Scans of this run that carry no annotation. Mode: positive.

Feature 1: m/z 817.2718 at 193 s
+++ above 25% of base peak | 411.1260, 429.1364
++ 5-25% | 217.0470
+ below 5% | 249.0735, 411.1963

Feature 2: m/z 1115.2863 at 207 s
+++ above 25% of base peak | 163.0388, 451.1016, 469.1125
++ 5-25% | 121.0285, 315.0495, 325.0914, 627.1327, 645.1419
+ below 5% | 289.0699

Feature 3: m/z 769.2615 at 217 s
+++ above 25% of base peak | 769.2631
++ 5-25% | 81.0704, 123.1170, 124.1201, 163.0386, 191.0697, 209.0807, 210.0832, 331.1757, 332.1772

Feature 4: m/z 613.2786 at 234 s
+++ above 25% of base peak | 261.1823, 405.2243, 407.2401, 437.2133, 613.2780
++ 5-25% | 155.0314, 217.0317, 243.1718, 419.2034, 435.2344

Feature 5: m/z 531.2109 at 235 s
+++ above 25% of base peak | 203.0524, 313.1616, 351.2866, 377.0836, 379.0997, 487.2143
++ 5-25% | 217.0467, 319.0774, 375.0892, 445.2043

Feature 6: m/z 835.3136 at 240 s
+++ above 25% of base peak | 175.0364, 429.1366, 455.1677, 835.3113
++ 5-25% | 189.0525, 205.0470, 259.0974
+ below 5% | 163.0392, 217.0473, 442.1581

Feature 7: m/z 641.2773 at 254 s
+++ above 25% of base peak | 231.0471, 313.0687, 433.2184, 435.2347, 451.2303, 641.2744
++ 5-25% | 142.9390, 213.0376, 229.0321, 351.2137

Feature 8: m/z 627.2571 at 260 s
+++ above 25% of base peak | 219.0475, 291.1264, 309.1369, 331.1217, 333.1369, 349.1318, 431.2035, 433.2192, 453.1789, 627.2604

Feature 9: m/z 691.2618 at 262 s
+++ above 25% of base peak | 691.2585
++ 5-25% | 163.0753, 513.1769, 517.2021, 659.2397, 660.2438
+ below 5% | 227.1294, 494.2778, 515.3552, 673.2459

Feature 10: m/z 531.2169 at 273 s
+++ above 25% of base peak | 104.9925, 185.0417, 405.2242, 445.2174
++ 5-25% | 116.9922, 283.1661, 322.1482, 410.4283, 487.2261, 531.2178

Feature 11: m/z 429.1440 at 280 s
+++ above 25% of base peak | 189.0544, 190.0623, 217.0470, 221.0805
++ 5-25% | 161.0596, 175.0389, 191.0701, 193.0859, 347.0911, 365.1019

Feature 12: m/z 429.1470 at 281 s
+++ above 25% of base peak | 189.0544, 190.0624, 191.0701, 217.0470, 221.0807
++ 5-25% | 161.0599, 193.0858, 249.0720, 347.0913, 365.1010

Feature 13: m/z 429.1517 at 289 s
+++ above 25% of base peak | 191.0701, 397.1274
++ 5-25% | 159.0439, 189.0543, 190.0622, 217.0472, 221.0808, 249.0723, 365.1022
+ below 5% | 175.0390

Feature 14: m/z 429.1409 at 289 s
+++ above 25% of base peak | 191.0701, 429.1363
++ 5-25% | 159.0440, 189.0545, 190.0624, 217.0469, 221.0807, 249.0726, 365.1017, 397.1281

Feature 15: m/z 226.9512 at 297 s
+++ above 25% of base peak | 90.9771, 177.0544
++ 5-25% | 121.0651, 135.0441, 149.0595, 158.9641, 195.0651, 209.0807
+ below 5% | 84.9602, 107.0495

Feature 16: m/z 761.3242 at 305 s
+++ above 25% of base peak | 170.9962, 261.0278, 279.0384, 293.0540, 321.0488, 455.1066, 715.3203
++ 5-25% | 158.9962, 275.0434, 317.1781

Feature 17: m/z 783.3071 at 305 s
+++ above 25% of base peak | 192.9783, 315.0364, 343.0313, 399.1817, 477.0887, 737.3014
++ 5-25% | 180.9784, 206.9940, 411.1833, 561.2321

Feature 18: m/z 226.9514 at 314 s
+++ above 25% of base peak | 90.9771
++ 5-25% | 121.0647, 149.0596, 158.9637, 177.0545, 195.0649, 209.0804

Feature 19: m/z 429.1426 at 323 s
+++ above 25% of base peak | 429.1362
++ 5-25% | 191.0703, 217.0469, 249.0733, 397.1278
+ below 5% | 159.0442, 189.0545, 190.0628, 221.0809, 365.1017

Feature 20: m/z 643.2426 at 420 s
+++ above 25% of base peak | 555.2233, 583.2184, 643.2451
++ 5-25% | 441.1929, 467.1696, 468.1782, 469.1869, 496.1695, 615.2444
+ below 5% | 439.1381

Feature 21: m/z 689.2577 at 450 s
+++ above 25% of base peak | 657.2312, 658.2409, 689.2573
++ 5-25% | 575.2261, 659.2459
+ below 5% | 335.9862, 450.4721, 491.8989

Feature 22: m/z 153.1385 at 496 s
+++ above 25% of base peak | 153.1385
++ 5-25% | 89.0025, 98.0077, 117.9597
+ below 5% | 79.9971, 100.0150, 101.0118, 112.0183, 135.9702, 140.9758

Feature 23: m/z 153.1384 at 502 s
+++ above 25% of base peak | 153.1385
++ 5-25% | 89.0024, 98.0076, 117.9596
+ below 5% | 79.9970, 100.0145, 101.0114, 112.0181, 135.9700, 140.9754

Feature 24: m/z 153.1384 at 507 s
+++ above 25% of base peak | 153.1385
++ 5-25% | 89.0024, 98.0076, 112.0182, 117.9597
+ below 5% | 79.9970, 100.0143, 101.0118, 135.9702, 140.9754

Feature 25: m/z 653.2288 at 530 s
+++ above 25% of base peak | 559.2075, 577.2188, 593.2115, 603.1946, 609.2437
++ 5-25% | 537.2285, 551.2667, 575.1990, 617.2134, 635.2244

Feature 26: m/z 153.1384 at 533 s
+++ above 25% of base peak | 153.1385
++ 5-25% | 89.0024
+ below 5% | 79.9973, 98.0076, 100.0147, 101.0116, 112.0182, 117.9597, 135.9700, 140.9754

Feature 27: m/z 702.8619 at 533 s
+++ above 25% of base peak | 90.9771, 158.9639, 226.9513
++ 5-25% | 294.9392, 362.9262, 430.9140

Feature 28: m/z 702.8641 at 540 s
+++ above 25% of base peak | 90.9771, 158.9640, 226.9513
++ 5-25% | 294.9391, 362.9263

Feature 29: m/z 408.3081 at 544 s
+++ above 25% of base peak | 81.0190, 94.0268, 221.1747, 250.1775, 266.1711
++ 5-25% | 150.0891, 164.1048, 178.1200, 192.1362, 206.1516

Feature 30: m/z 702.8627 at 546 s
+++ above 25% of base peak | 90.9771, 158.9640, 226.9512
++ 5-25% | 362.9250, 430.9139

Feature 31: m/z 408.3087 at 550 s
+++ above 25% of base peak | 81.0191, 94.0268, 221.1748, 250.1775
++ 5-25% | 136.0734, 150.0890, 164.1047, 178.1199, 206.1513, 266.1726

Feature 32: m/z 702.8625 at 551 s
+++ above 25% of base peak | 90.9771, 158.9639, 226.9512
++ 5-25% | 362.9257
+ below 5% | 294.9382, 430.9123

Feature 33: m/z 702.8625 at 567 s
+++ above 25% of base peak | 90.9771, 158.9639, 226.9512
++ 5-25% | 362.9254, 430.9126
+ below 5% | 294.9407

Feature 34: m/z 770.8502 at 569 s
+++ above 25% of base peak | 90.9770, 158.9640, 226.9513
++ 5-25% | 362.9260, 430.9120

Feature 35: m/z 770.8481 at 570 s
+++ above 25% of base peak | 90.9770, 158.9638, 226.9511
++ 5-25% | 362.9252, 430.9126
+ below 5% | 294.9400

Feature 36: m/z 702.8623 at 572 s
+++ above 25% of base peak | 90.9771, 158.9640, 226.9513
++ 5-25% | 294.9380, 362.9257
+ below 5% | 430.9154

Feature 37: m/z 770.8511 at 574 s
+++ above 25% of base peak | 90.9771, 158.9640, 226.9512
++ 5-25% | 362.9262, 430.9130

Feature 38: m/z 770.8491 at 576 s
+++ above 25% of base peak | 90.9770, 158.9639, 226.9512
++ 5-25% | 362.9254, 430.9132

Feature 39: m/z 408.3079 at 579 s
+++ above 25% of base peak | 81.0190, 94.0267, 250.1772
++ 5-25% | 150.0890, 164.1041, 178.1203, 192.1359, 206.1521, 221.1753, 266.1729

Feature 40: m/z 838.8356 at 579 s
+++ above 25% of base peak | 90.9771, 158.9641, 226.9513
++ 5-25% | 362.9258, 430.9132

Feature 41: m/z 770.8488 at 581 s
+++ above 25% of base peak | 90.9771, 158.9640, 226.9512
++ 5-25% | 362.9259, 430.9123

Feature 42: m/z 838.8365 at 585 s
+++ above 25% of base peak | 90.9771, 158.9640, 226.9513
++ 5-25% | 362.9256, 430.9139

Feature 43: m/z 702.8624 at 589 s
+++ above 25% of base peak | 90.9771, 158.9641, 226.9513
++ 5-25% | 294.9390, 362.9259
+ below 5% | 430.9134

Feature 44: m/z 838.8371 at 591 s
+++ above 25% of base peak | 158.9639, 226.9512
++ 5-25% | 90.9771, 362.9257, 430.9131
+ below 5% | 294.9384

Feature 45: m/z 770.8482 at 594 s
+++ above 25% of base peak | 90.9771, 158.9640, 226.9513
++ 5-25% | 362.9261, 430.9134
+ below 5% | 294.9384

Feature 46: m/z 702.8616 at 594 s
+++ above 25% of base peak | 90.9771, 158.9639, 226.9512
++ 5-25% | 362.9257, 430.9135
+ below 5% | 294.9383

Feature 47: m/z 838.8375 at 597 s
+++ above 25% of base peak | 90.9771, 158.9640, 226.9513
++ 5-25% | 362.9260, 430.9135
+ below 5% | 294.9371

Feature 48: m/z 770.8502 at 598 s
+++ above 25% of base peak | 90.9771, 158.9640, 226.9513
++ 5-25% | 362.9260, 430.9133

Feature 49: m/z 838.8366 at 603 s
+++ above 25% of base peak | 158.9640, 226.9513
++ 5-25% | 90.9771, 362.9260, 430.9137
+ below 5% | 294.9384

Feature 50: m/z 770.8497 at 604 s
+++ above 25% of base peak | 90.9771, 158.9640, 226.9513
++ 5-25% | 362.9258, 430.9133

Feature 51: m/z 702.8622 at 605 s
+++ above 25% of base peak | 90.9771, 158.9640, 226.9513
++ 5-25% | 362.9258
+ below 5% | 294.9387, 430.9122

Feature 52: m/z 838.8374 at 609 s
+++ above 25% of base peak | 90.9771, 158.9640, 226.9512
++ 5-25% | 362.9257, 430.9133
+ below 5% | 294.9387

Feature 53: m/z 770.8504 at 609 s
+++ above 25% of base peak | 90.9771, 158.9640, 226.9513
++ 5-25% | 362.9259, 430.9138
+ below 5% | 294.9394

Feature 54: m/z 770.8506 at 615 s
+++ above 25% of base peak | 90.9771, 158.9639, 226.9512
++ 5-25% | 362.9257, 430.9131

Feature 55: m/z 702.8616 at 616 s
+++ above 25% of base peak | 90.9771, 158.9640, 226.9512
++ 5-25% | 362.9258, 430.9123
+ below 5% | 294.9382

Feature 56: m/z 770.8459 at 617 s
+++ above 25% of base peak | 90.9771, 158.9641, 226.9513
++ 5-25% | 362.9257, 430.9128
+ below 5% | 294.9392

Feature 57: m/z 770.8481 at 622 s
+++ above 25% of base peak | 90.9771, 158.9640, 226.9513
++ 5-25% | 362.9259, 430.9134
+ below 5% | 294.9391

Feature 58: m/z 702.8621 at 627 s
+++ above 25% of base peak | 90.9771, 158.9640, 226.9513
++ 5-25% | 362.9258, 430.9134
+ below 5% | 294.9386

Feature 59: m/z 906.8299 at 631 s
+++ above 25% of base peak | 158.9638, 226.9512
++ 5-25% | 90.9771, 362.9257, 430.9130
+ below 5% | 294.9390

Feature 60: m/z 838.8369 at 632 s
+++ above 25% of base peak | 158.9640, 226.9512
++ 5-25% | 90.9771, 362.9254, 430.9134

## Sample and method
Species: Stachytarpheta cayennensis
Instrument: Q Exactive
Method: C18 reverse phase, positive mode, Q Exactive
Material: plant
Extract: methanol-water (4:1)
Latitude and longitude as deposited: 21.64 N, 158.05 W
Dataset: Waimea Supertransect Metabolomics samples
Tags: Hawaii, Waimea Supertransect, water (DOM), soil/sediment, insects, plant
